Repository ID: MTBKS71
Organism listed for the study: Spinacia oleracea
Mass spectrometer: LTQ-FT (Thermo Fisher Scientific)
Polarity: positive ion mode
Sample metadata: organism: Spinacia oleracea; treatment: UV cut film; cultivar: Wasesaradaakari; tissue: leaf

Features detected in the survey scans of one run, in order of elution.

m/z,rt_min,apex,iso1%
1105.667,31.32,1.3e4,-
1240.445,31.32,1.1e4,-
359.736,31.32,8.6e3,-
236.184,31.35,2.6e4,-
1240.695,31.35,1.4e4,161
1002.351,31.35,1.1e4,-
368.567,31.35,1.0e4,-
992.712,31.35,9.2e3,-
308.001,31.38,1.4e4,-
614.304,31.38,8.8e3,-
827.634,31.41,1.7e4,-
828.298,31.41,1.0e4,-
394.884,31.41,9.0e3,-
614.259,31.44,1.4e4,-
304.640,31.44,9.3e3,-
378.030,31.44,8.5e3,-
614.249,31.44,8.4e3,-
541.282,31.60,2.6e4,-
552.834,31.63,1.4e4,-
308.001,31.63,1.2e4,-
460.696,31.63,1.0e4,-
502.577,31.63,9.6e3,-
425.259,31.63,9.2e3,-
691.035,31.66,1.8e4,-
614.256,31.66,1.6e4,-
308.001,31.72,1.5e4,-
460.703,31.72,1.3e4,-
425.267,31.72,1.3e4,-
394.886,31.72,1.2e4,-
304.640,31.72,9.4e3,-
368.561,31.72,9.3e3,-
607.266,31.72,9.0e3,-
691.048,31.75,1.9e4,-
614.268,31.75,1.8e4,-
552.843,31.75,1.6e4,-
502.586,31.75,1.3e4,-
1105.647,31.75,1.0e4,-
747.289,31.78,1.2e4,-
236.184,31.81,2.6e4,-
812.402,31.81,2.2e4,35
309.998,31.81,1.4e4,-
828.424,31.85,2.1e4,46
203.098,31.88,8.2e3,-
469.354,31.91,2.9e4,-
541.617,31.94,9.8e3,-
1382.042,32.00,1.1e4,-
614.299,32.03,9.6e3,-
394.907,32.03,9.2e3,-
713.173,32.07,1.4e4,-
1338.767,32.10,2.0e4,-
803.260,32.10,1.7e4,59
304.640,32.10,9.7e3,-
1339.434,32.10,9.2e3,-
309.998,32.13,1.3e4,-
551.854,32.13,1.2e4,-
1004.030,32.13,1.2e4,72
1338.096,32.13,8.2e3,236
541.282,32.17,1.9e4,-
1132.742,32.17,9.9e3,-
804.062,32.20,2.9e4,-
1339.101,32.20,2.1e4,-
1004.279,32.20,1.4e4,-
460.716,32.20,1.3e4,-
378.030,32.20,9.8e3,-
804.264,32.20,9.4e3,-
691.075,32.23,1.8e4,-
614.289,32.23,1.8e4,-
552.862,32.23,1.5e4,-
921.415,32.23,1.2e4,-
460.720,32.23,1.0e4,-
1005.330,32.27,1.4e4,-
460.706,32.27,9.1e3,-
203.098,32.33,8.8e3,38
394.902,32.37,1.4e4,-
502.602,32.37,1.4e4,-
368.575,32.37,9.1e3,-
236.184,32.43,2.4e4,-
309.998,32.43,1.1e4,-
921.382,32.43,1.1e4,-
405.207,32.46,9.5e3,-
614.278,32.49,2.2e4,-
691.061,32.49,2.2e4,-
552.853,32.49,1.8e4,-
789.780,32.49,1.7e4,-
394.898,32.49,1.4e4,-
460.711,32.49,1.3e4,-
502.593,32.49,1.3e4,-
308.001,32.49,1.3e4,-
425.274,32.49,1.3e4,-
1105.679,32.49,1.2e4,-
921.402,32.49,1.1e4,-
368.571,32.49,1.0e4,-
614.285,32.56,1.4e4,-
470.358,32.56,9.9e3,-
368.567,32.59,8.1e3,-
541.282,32.68,2.0e4,-
309.998,32.71,1.5e4,-
810.889,32.71,1.4e4,-
425.289,32.71,9.2e3,-
552.872,32.71,8.7e3,-
